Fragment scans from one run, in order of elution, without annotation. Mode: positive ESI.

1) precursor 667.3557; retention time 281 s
m/z       Height
===================
607.3295  75
397.1506  101
379.1371  195
363.1348  75
361.1313  180
347.1750  85
346.1645  236
345.1667  1000
343.1283  183
317.1467  82
305.1792  184
299.1507  72
287.1610  63
270.1536  78
261.1858  81
250.1736  78
217.8012  68
216.0337  62
189.0549  75
167.0328  88
163.0761  106
123.0463  65

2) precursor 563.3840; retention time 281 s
m/z       Height
===================
534.2758  736
533.1860  792
487.3096  830
479.4900  887
448.1570  604
403.0846  642
385.2257  623
381.1427  717
376.3437  604
367.1381  792
344.1171  887
337.2382  887
337.0993  755
333.9823  792
333.1426  811
332.2133  792
313.6986  868
277.1805  1000
263.1929  623
250.1737  623
200.0554  849
187.0081  830

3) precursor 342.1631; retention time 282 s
m/z       Height
===================
334.2224  642
333.7713  519
325.1041  593
317.1517  543
299.1217  852
297.1165  790
284.1793  568
283.0769  494
265.0009  629
261.0835  543
247.0585  568
241.2308  531
240.2295  1000
226.9989  519
223.0341  580
210.1217  568
205.0178  494
189.0592  568
163.0479  691
149.0588  580
140.9163  481
48.9142   531

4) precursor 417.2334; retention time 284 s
m/z       Height
===================
277.1699  413
254.1536  314
251.1427  302
236.1165  476
235.1401  321
235.1034  340
233.1320  328
224.1152  314
223.1178  292
213.1301  362
211.1150  517
209.1023  550
185.0954  546
173.1010  365
171.0814  362
161.0969  1000
143.0865  336
136.0875  376
135.0820  314
121.0674  295
117.0729  284
116.0617  365

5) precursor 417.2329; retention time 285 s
m/z       Height
===================
353.1864  324
303.1573  302
277.1167  286
259.1021  280
255.1557  297
239.1766  352
223.1087  269
208.9666  269
208.8112  297
198.9115  286
189.0948  385
185.0959  390
173.0943  275
160.1184  286
145.0669  275
136.0845  379
135.0833  1000
132.0723  346
131.0861  275
121.0640  269
107.0929  275
105.0676  478

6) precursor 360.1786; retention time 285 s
m/z       Height
===================
343.1559  402
342.1612  454
316.1902  691
299.2025  454
298.9306  381
289.1058  495
285.1029  670
283.0734  587
277.1741  361
245.1044  1000
227.1520  340
225.0840  351
223.0195  516
217.0589  485
201.1154  443
200.9010  361
158.0900  340
156.0422  505
134.9561  351
126.0561  361
107.0867  557
101.9534  557

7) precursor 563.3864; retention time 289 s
m/z       Height
===================
563.3818  831
561.3643  1000
561.1269  185
507.0352  339
495.9153  314
484.1390  331
447.8080  194
441.5295  298
420.9198  218
376.2014  339
365.2191  153
339.9414  226
334.8635  274
321.0776  258
315.1001  169
307.1942  411
284.1830  290
238.8691  282
203.9792  250
197.1108  218

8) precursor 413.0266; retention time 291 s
m/z       Height
===================
345.2569  65
206.8916  69
198.9732  65
190.9469  87
184.1343  85
167.0415  363
166.0470  120
165.0467  1000
163.0353  65
152.9056  73
130.0782  457
129.0702  316
128.0624  115
127.0148  121
126.0196  116
125.0159  231
115.0567  65
108.9815  64
104.8494  72
53.0139   76
47.9984   73
45.0502   79

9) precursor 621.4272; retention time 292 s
m/z       Height
===================
618.7408  782
616.0210  746
608.7072  800
563.4199  782
553.0700  727
502.0412  636
447.2855  873
427.8938  636
375.9116  782
371.2569  800
341.2156  691
340.2200  873
337.0365  673
331.2034  1000
326.9095  709
317.9963  654
316.0190  618
267.1112  727
262.9025  836
227.1129  836
193.0521  654
169.0853  818

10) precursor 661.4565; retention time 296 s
m/z       Height
===================
439.2073  54
334.1063  66
333.1637  77
332.2308  370
331.2265  1000
314.2185  83
313.2157  240
296.2003  52
295.2005  88
289.2263  48
287.1969  50
272.2122  52
271.2022  71
253.1938  87
229.1611  54
217.1630  66
203.1406  46
177.1302  54
137.0981  54
109.0648  86
97.0645   84
93.9249   45

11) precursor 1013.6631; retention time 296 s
m/z       Height
===================
686.4270  18
685.4385  18
683.4329  20
681.9323  12
681.4146  33
680.9073  11
680.8936  12
680.4186  11
615.0931  11
572.5369  11
372.2213  90
371.2189  292
355.2136  41
354.2107  283
354.1449  17
353.3077  14
353.2598  24
353.2081  1000
259.0829  12
219.8831  12
203.9025  15
133.0715  11

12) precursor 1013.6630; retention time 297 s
m/z       Height
===================
683.4258  21
681.4261  17
680.9312  26
680.4194  14
524.3136  11
372.2229  45
371.2187  170
355.2122  28
354.2114  206
353.2097  1000

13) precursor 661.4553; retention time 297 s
m/z       Height
===================
335.1069  39
334.1074  101
333.1696  42
332.2294  265
331.2274  1000
314.2162  58
313.2163  184
295.2048  57
285.2190  29
271.2054  72
255.1732  31
254.1948  34
253.1952  109
217.1578  32
185.1324  31
173.1369  31
147.1178  43
145.1019  50
143.0875  36
123.0783  29
109.0658  180
97.0646   78

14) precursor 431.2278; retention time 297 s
m/z       Height
===================
414.2504  545
404.1732  444
387.1731  424
371.2309  818
359.1895  525
359.1517  394
353.2102  394
237.1376  434
224.1448  465
224.0941  404
215.1371  404
211.7757  586
171.1546  475
169.9667  485
149.0908  535
142.0625  525
129.0119  384
124.9904  384
121.0643  475
109.0753  515
101.0065  1000
95.0878   444

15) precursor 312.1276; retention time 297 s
m/z       Height
===================
312.1292  258
297.0930  263
296.0971  263
282.0746  1000
280.1215  417
254.0818  397
250.2571  263
250.0568  345
239.0654  304
237.0727  273
236.0690  356
234.0979  247
226.1516  325
223.0607  371
222.0528  289
220.0812  268
206.0512  253
196.1287  314
193.0857  247
139.0446  253
128.1111  253
109.0649  273

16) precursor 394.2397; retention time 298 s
m/z       Height
===================
372.2247  218
371.2183  156
369.1822  122
361.1725  145
354.2134  149
353.2104  1000
343.1386  117
293.8771  110
272.2004  117
268.1081  131
264.2893  117
257.1296  122
217.1473  106
195.1182  110
187.1474  115
185.0811  117
128.0597  103
121.0699  131
109.0780  108
109.0647  120
107.9702  124
97.0836   117

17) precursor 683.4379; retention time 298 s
m/z       Height
===================
611.2054  45
524.3238  67
394.2240  46
372.2216  107
371.2171  176
356.2269  58
355.2206  46
354.2089  161
353.9766  44
353.6734  47
353.2106  1000
323.2248  52
297.0278  53
284.9857  45
281.1350  61
271.7736  55
261.1569  48
250.9534  44
241.1942  59
192.9391  53
180.8839  66
90.9647   47

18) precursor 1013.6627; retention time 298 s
m/z       Height
===================
926.3157  99
763.7882  97
749.6848  102
716.1991  112
690.2542  95
685.4071  143
674.6409  134
670.0427  112
614.2303  92
545.6446  158
515.0714  90
371.2135  350
355.2359  155
354.2077  403
353.2532  124
353.2092  1000
350.9090  104
344.1970  104
323.2463  119
311.2507  95
302.1537  92
195.9865  114

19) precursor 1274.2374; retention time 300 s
m/z       Height
===================
1197.4120 238
1133.3275 219
1008.2326 351
981.2974  245
972.6814  192
946.0449  179
944.9861  205
943.9921  1000
926.4117  219
905.1032  292
904.3429  212
903.6907  232
834.8665  212
745.8688  232
586.1561  199
566.8175  219
504.3051  252
474.9559  311
362.2357  232
352.0206  298
154.1017  324
132.9912  271

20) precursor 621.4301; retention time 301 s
m/z       Height
===================
619.4896  222
619.4037  1000
619.3360  305
613.1306  259
577.3859  454
555.6951  463
525.0564  361
505.1684  305
479.2426  324
456.1480  241
443.2293  241
398.8410  398
388.7462  407
344.9727  472
332.3518  324
330.1494  342
321.1919  250
285.0965  287
275.0710  555
267.1734  435
150.0936  250
129.9879  305

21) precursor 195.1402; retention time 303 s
m/z       Height
===================
185.0159  346
178.1372  361
174.9743  286
166.0992  391
160.0732  308
151.0656  1000
150.0526  594
134.9770  361
134.0721  414
134.0482  376
131.0862  331
125.0993  428
121.0829  338
102.9284  143
82.0344   338

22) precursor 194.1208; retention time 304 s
m/z       Height
===================
182.0794  138
180.1028  195
169.0698  179
166.0863  342
159.1101  134
151.0637  1000
150.0583  228
148.9811  232
135.0648  215
134.0618  398
103.0637  102
98.0132   118
91.0481   114
65.9629   224

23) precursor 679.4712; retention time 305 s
m/z       Height
===================
677.9526  557
663.4741  590
623.4037  557
605.3438  623
603.1618  819
562.5703  655
540.7965  574
520.7188  689
500.0813  574
466.8278  705
446.8692  705
437.1949  623
435.0461  557
410.2331  557
368.6961  1000
341.1166  574
340.2460  721
239.1675  721
214.0435  721
181.0818  705
155.0741  590
112.9925  574

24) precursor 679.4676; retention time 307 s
m/z       Height
===================
656.1482  614
584.0042  586
554.4615  543
540.0009  714
509.2246  714
441.1616  586
417.6514  586
417.0822  543
408.7792  600
402.9333  700
385.0973  671
380.6927  614
335.0311  1000
334.1246  629
329.1988  600
301.8906  586
274.1705  629
193.0910  600
189.0634  629
184.0669  957
135.0140  600
128.9529  671

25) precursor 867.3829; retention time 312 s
m/z       Height
===================
793.2114  43
693.9282  43
676.3412  45
456.7935  49
456.1530  91
455.1720  271
455.1106  43
454.1663  532
453.1654  1000
452.2026  44
451.7837  45
451.2550  42
438.1932  53
437.1860  46
378.2226  66
322.1516  42
310.8744  41
299.6776  46
295.3282  57
269.8047  42
208.9405  47
203.0732  43

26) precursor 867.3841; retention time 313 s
m/z       Height
===================
680.7379  65
612.0608  58
586.0544  48
539.1498  52
524.7729  52
456.1995  51
456.1665  83
455.1667  216
454.2366  79
454.1678  520
453.1678  1000
438.1857  47
437.1943  91
423.0455  53
394.6581  47
383.0532  72
382.0916  47
376.9156  48
357.1510  48
321.7232  48
245.8806  58
197.0492  51

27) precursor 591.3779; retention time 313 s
m/z       Height
===================
591.3797  1000
569.2885  213
545.3687  421
521.1364  279
490.0377  208
446.8227  208
446.3054  240
437.2080  229
433.2544  169
432.8526  333
381.9477  235
359.1095  219
329.2527  186
266.0259  175
253.0033  175
222.1732  284
218.0570  219
199.1333  295
179.0041  175
173.0786  229
167.0101  268
158.0474  257

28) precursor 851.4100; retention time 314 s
m/z       Height
===================
807.9961  115
775.2547  68
565.9792  79
440.2132  68
439.2054  99
438.1953  205
437.1917  1000
436.8123  64
418.2781  65
412.7848  59
389.9989  62
368.3104  56
359.1589  56
347.6615  62
319.8698  54
303.1264  71
295.1953  57
288.0073  79
275.9265  67
251.0919  68
147.0442  56
58.9796   71

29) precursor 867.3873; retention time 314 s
m/z       Height
===================
863.5401  254
829.2233  204
731.6689  188
661.7222  199
580.1340  215
561.1270  204
544.7519  199
543.8047  227
539.9454  282
513.0899  298
464.8863  260
454.1681  392
453.1643  1000
422.1172  232
410.3259  215
398.2647  271
396.8163  221
351.1884  232
292.8541  254
280.1445  204
264.9430  199
235.2867  243

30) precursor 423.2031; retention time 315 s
m/z       Height
===================
423.2035  1000
421.2306  443
416.1766  387
401.9315  396
400.2295  425
366.1062  340
361.3728  415
329.2063  490
318.8706  566
298.0576  387
295.0860  377
283.9652  311
241.2251  302
237.0762  340
222.1082  311
217.1280  557
173.0875  481
158.9748  292
155.0322  311
151.0191  340
91.0748   321
58.0282   415

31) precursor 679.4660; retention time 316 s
m/z       Height
===================
679.4639  581
677.4626  497
677.4348  1000
647.8954  258
605.5354  277
529.0362  252
505.3340  264
492.9418  264
489.0433  290
454.9459  239
454.9120  232
437.1766  271
386.1059  271
375.2295  277
367.0398  258
351.1737  213
310.1105  258
293.1098  258
239.0569  258
221.0891  219
215.1224  316
170.0938  258

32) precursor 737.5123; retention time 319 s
m/z       Height
===================
737.5049  1000
720.6643  73
584.1588  84
576.0719  115
567.7758  131
553.1086  220
541.5242  105
527.4583  319
507.9864  220
481.2885  178
478.1281  63
429.1595  304
428.1088  173
424.3819  251
403.0177  225
376.7850  147
375.9510  188
344.8657  194
337.0417  199
287.1941  262
263.1807  225
158.9598  136

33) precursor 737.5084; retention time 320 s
m/z       Height
===================
737.4979  1000
702.3013  83
696.7374  80
639.6793  68
609.2583  70
604.0865  80
597.8657  78
571.1048  68
545.3749  87
544.5153  78
522.0417  91
480.2933  74
450.7994  101
438.1947  68
437.1812  85
370.9125  68
369.2202  72
327.9148  115
304.8721  80
181.0927  128
130.1083  89
102.0681  80

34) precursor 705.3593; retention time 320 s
m/z       Height
===================
635.4328  264
469.8907  264
442.8733  314
439.2327  201
439.1993  283
437.1914  1000
435.7608  214
421.1938  283
372.3090  245
369.2278  251
354.1301  208
351.1215  226
303.1408  327
295.1822  251
291.1626  214
248.9521  277
233.0696  233
206.0768  233
201.0085  327
168.1629  289
113.0580  239
82.0796   264

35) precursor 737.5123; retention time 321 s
m/z       Height
===================
735.1720  560
640.8419  547
612.8245  547
600.9641  586
594.0219  586
564.2331  707
544.9328  573
500.7580  533
497.7517  653
495.2461  506
494.5465  493
437.1963  1000
416.8381  506
415.3076  520
412.1460  453
384.0941  640
354.4069  600
264.9396  480
229.1180  693
226.9451  493
148.9472  586
133.9868  680

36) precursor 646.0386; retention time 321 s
m/z       Height
===================
516.9197  564
476.0711  489
440.9022  649
438.1989  500
437.1844  1000
398.8327  510
375.9594  510
374.9323  415
359.9738  574
338.1858  436
308.2938  500
277.0732  510
276.0777  702
264.0877  457
234.0610  457
230.8808  500
221.0684  521
215.9608  383
162.0914  404
151.0459  542
132.0541  404
100.1100  500

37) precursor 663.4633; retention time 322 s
m/z       Height
===================
607.3937  571
605.3290  343
589.3984  400
551.3353  733
497.2945  514
496.2666  400
495.2650  1000
480.8032  400
463.2096  428
438.2041  352
438.1775  409
437.1800  838
430.2191  419
428.2728  390
363.1642  381
327.0752  333
321.8947  362
307.8816  438
250.1749  400
241.1815  409
221.0740  390
166.0838  343

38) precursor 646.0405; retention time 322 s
m/z       Height
===================
646.0316  1000
572.9321  174
516.9189  115
472.8588  117
437.1997  278
420.1361  110
410.8863  106
397.1611  106
390.9701  117
290.1008  198
282.9663  115
276.0792  269
272.9360  106
263.1415  156
248.0827  176
230.1435  128
201.0914  231
177.1159  115
175.0349  112
159.0465  128
128.1496  115
100.1125  185

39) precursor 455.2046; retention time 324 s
m/z       Height
===================
383.1349  532
379.1367  532
359.2528  660
341.1370  532
318.1455  585
283.1704  894
264.1497  511
250.1307  596
227.1100  638
225.1270  553
223.1150  596
222.0990  532
219.0544  745
210.1103  511
189.1221  585
171.0787  660
167.0264  521
121.0631  532
119.0860  532
105.0696  1000
88.0069   627
79.0781   553

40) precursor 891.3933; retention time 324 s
m/z       Height
===================
716.5334  134
653.9777  92
645.8696  100
622.9761  90
581.0782  73
567.8363  90
533.7886  107
523.4333  95
518.8173  117
438.1994  363
437.1934  1000
435.2327  109
434.1289  95
407.2592  105
398.1770  88
392.3249  95
386.7117  88
317.8793  85
303.1209  97
227.1519  90
163.0658  119
112.9248  78

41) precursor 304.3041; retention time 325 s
m/z       Height
===================
302.2881  214
275.1598  130
252.8482  105
221.0798  112
213.2346  112
212.2372  1000
203.0818  140
203.0421  117
202.8890  112
184.8561  152
176.1503  112
160.1108  112
159.1101  112
159.0850  112
145.0669  117
123.9488  115
119.9880  100
117.9172  125
111.0775  125
105.0594  100
92.0606   117
91.0543   257

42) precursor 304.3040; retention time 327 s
m/z       Height
===================
302.2756  299
290.1830  199
227.0950  186
219.9509  149
219.1016  172
213.2387  380
212.2388  1000
196.0308  231
188.9730  244
188.1476  172
178.0309  167
174.1276  253
160.9935  181
151.0214  186
148.0135  172
125.9913  140
108.1459  167
99.0425   213
98.0920   240
94.1255   181
93.0646   154
91.0553   778

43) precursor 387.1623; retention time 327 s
m/z       Height
===================
382.9208  159
332.0978  236
331.0904  1000
272.0817  246
271.0756  314
270.0740  599
256.0975  223
254.0853  489
253.8145  214
242.0742  262
241.1074  162
236.0687  249
227.0876  269
226.0806  563
224.9930  165
214.8916  214
182.0807  172
170.1014  181
145.0430  159
80.9331   165
67.9924   159
46.0051   162

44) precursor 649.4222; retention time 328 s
m/z       Height
===================
616.1702  292
606.4362  292
604.3871  408
603.4067  1000
587.1440  308
557.2109  300
532.4102  292
517.9474  275
511.1214  442
505.7720  350
496.3185  400
490.9547  333
486.8489  300
448.7475  275
414.1646  350
287.1363  408
213.1185  342
205.0892  492
193.9908  308
155.0716  433
139.0749  342
135.0024  408

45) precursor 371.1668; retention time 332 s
m/z       Height
===================
326.1385  66
310.1429  44
285.0916  57
284.0919  390
271.0804  167
270.0764  1000
269.0997  60
268.0965  221
256.0893  46
255.0849  66
254.0822  421
253.0979  177
252.0654  146
240.0872  48
239.0819  167
236.0700  123
227.0896  40
226.0874  229
225.0755  58
224.0708  77
210.0910  67
208.0751  129

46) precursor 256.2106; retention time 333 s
m/z       Height
===================
235.1036  212
210.0095  175
197.1276  184
193.9882  194
193.1630  226
185.1378  171
185.0403  212
184.1107  198
173.1154  184
172.1057  290
171.1030  1000
170.1404  184
170.0964  428
157.0882  249
156.0815  438
143.0890  235
141.0583  253
139.9895  180
139.9472  235
129.0660  189
127.9717  171
84.1078   235

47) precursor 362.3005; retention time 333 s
m/z       Height
===================
345.2166  196
344.1561  132
340.3239  215
316.1896  192
298.1434  269
297.1305  132
284.2569  178
283.2627  338
256.8646  187
250.8397  137
245.1042  164
244.9611  151
235.0731  146
235.0365  142
229.0670  178
203.0622  183
139.9260  151
133.9086  142
128.0618  183
123.1168  1000
109.1001  205
102.0932  479

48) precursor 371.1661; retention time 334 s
m/z       Height
===================
326.1407  81
310.1458  48
295.1438  41
285.0932  78
284.0910  450
271.0801  163
270.0759  1000
268.0962  224
255.0836  95
254.0818  394
253.0972  197
252.0663  131
240.0872  48
239.0804  156
236.0699  133
226.0860  193
225.0783  49
224.0690  68
221.0732  68
210.0910  54
208.0744  103
168.0820  56

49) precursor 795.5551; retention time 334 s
m/z       Height
===================
793.4758  630
746.9726  592
685.4407  796
622.5940  704
615.0783  648
607.3925  685
600.9838  722
498.9515  1000
481.8600  962
475.3203  611
472.2358  870
433.2422  685
422.8125  685
399.1906  796
380.8868  611
356.8090  666
343.8422  814
340.9402  574
257.1580  907
237.8857  611
133.9777  852
62.0511   778

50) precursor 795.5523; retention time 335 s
m/z       Height
===================
790.6686  558
769.2251  808
749.4270  788
743.6844  500
679.4244  635
664.2323  712
647.4079  750
636.2898  654
582.7872  692
582.7248  712
554.0719  615
542.1530  519
478.8715  577
454.1727  577
437.0239  500
399.8585  481
384.8899  635
358.8567  788
345.9042  1000
327.9177  731
284.8944  635
270.9009  750

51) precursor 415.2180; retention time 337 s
m/z       Height
===================
363.8128  118
326.1938  88
295.1334  90
284.2633  94
283.2581  103
268.8608  98
192.2317  88
189.9262  103
185.1160  83
163.0811  85
151.0727  168
145.0501  90
135.0879  98
134.0706  186
133.0662  1000
119.0826  85
113.0665  90
108.0920  114
107.0887  109
105.0692  190
103.0559  88
85.8986   81

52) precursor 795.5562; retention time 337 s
m/z       Height
===================
775.4368  1000
765.1625  492
748.4033  443
685.4280  574
622.4942  787
593.1487  459
565.6993  721
554.1330  557
549.9244  443
517.1684  492
478.0793  705
437.1964  655
429.3277  803
410.8256  459
405.9830  934
383.7000  606
382.2628  803
380.2498  934
380.1566  737
368.3635  623
347.8059  606
265.9058  787

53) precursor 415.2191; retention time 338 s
m/z       Height
===================
331.1080  219
251.0192  228
222.9838  257
208.9004  209
202.1060  204
183.1095  214
180.0762  204
145.0525  228
135.1157  209
134.0732  267
133.0651  1000
131.0770  199
123.1215  233
123.0795  257
123.0376  228
115.0774  296
113.0560  199
109.0688  189
107.0826  189
105.0843  243
105.0676  563
103.0556  214

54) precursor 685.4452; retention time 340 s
m/z       Height
===================
682.4393  732
543.0347  589
514.0328  607
512.0943  893
429.9512  679
423.2385  643
418.1521  625
417.1962  804
409.9593  1000
401.2334  661
399.9865  750
388.8482  643
385.0468  929
371.0542  857
363.1986  607
355.0407  768
344.0602  625
301.8354  768
253.0860  786
247.0839  732
175.9895  589
147.1166  804

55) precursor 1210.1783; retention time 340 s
m/z       Height
===================
1057.1968 197
1033.9325 280
911.3116  192
872.9647  352
861.4479  233
825.6740  166
797.1021  171
794.9795  197
774.0585  192
733.0157  171
710.6489  187
437.9155  197
356.1854  187
331.1193  218
315.0331  259
307.2152  249
307.1768  290
303.1612  218
290.1584  337
289.1521  1000
289.1172  238
233.0876  451

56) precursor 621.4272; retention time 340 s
m/z       Height
===================
621.4180  1000
618.3953  391
601.2721  327
589.3893  327
583.8890  336
545.7792  500
419.2272  373
408.4254  464
401.2135  391
399.1471  400
385.2186  391
357.1627  327
357.0988  391
353.1419  354
348.8130  255
344.1267  264
331.2268  364
317.1739  309
250.1751  255
233.0943  318
222.1853  509
177.9806  382

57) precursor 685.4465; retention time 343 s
m/z       Height
===================
685.4431  1000
683.3945  157
678.8287  111
638.3606  136
607.1325  174
571.8132  111
535.0312  111
533.8349  179
506.1795  196
482.2009  140
473.7595  145
427.2686  149
416.0463  115
375.8733  136
358.1487  170
357.1587  208
347.1842  140
336.2307  204
334.1027  183
299.0409  174
271.1503  157
229.9594  136

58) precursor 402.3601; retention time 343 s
m/z       Height
===================
341.2380  117
340.8300  162
326.9313  103
309.1997  114
298.2361  107
296.1295  121
293.0789  121
285.2610  135
284.2626  148
283.2636  1000
283.1941  145
267.0301  103
233.0087  121
170.1170  148
160.9229  128
155.0717  183
154.0918  172
150.0106  200
149.1343  179
132.9545  128
131.0748  131
56.9703   197

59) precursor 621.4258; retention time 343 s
m/z       Height
===================
621.4174  1000
601.0179  147
577.2803  175
551.7373  184
476.2059  194
476.1407  295
444.1932  230
442.4165  217
435.7895  171
392.7076  152
341.2453  166
331.1263  226
316.2458  166
306.1346  157
293.2186  184
251.9283  171
242.8319  207
227.2511  194
225.0901  171
218.8867  166
215.0522  166
155.0717  189

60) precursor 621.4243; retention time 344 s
m/z       Height
===================
621.4258  1000
619.4001  242
619.3357  224
617.9694  286
553.1173  224
528.3036  255
524.0624  261
467.0515  255
455.2762  217
448.8026  217
418.9174  286
390.2801  280
347.4055  261
347.2126  242
342.4008  373
332.1448  267
325.0269  255
317.1844  292
244.0337  248
231.1894  242
200.1599  211
107.9659  335

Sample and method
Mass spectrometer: maXis
Run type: standard
Dose: 10 µM
Extract: methanol
Study: NIH Pharmacologically Active Library
Repository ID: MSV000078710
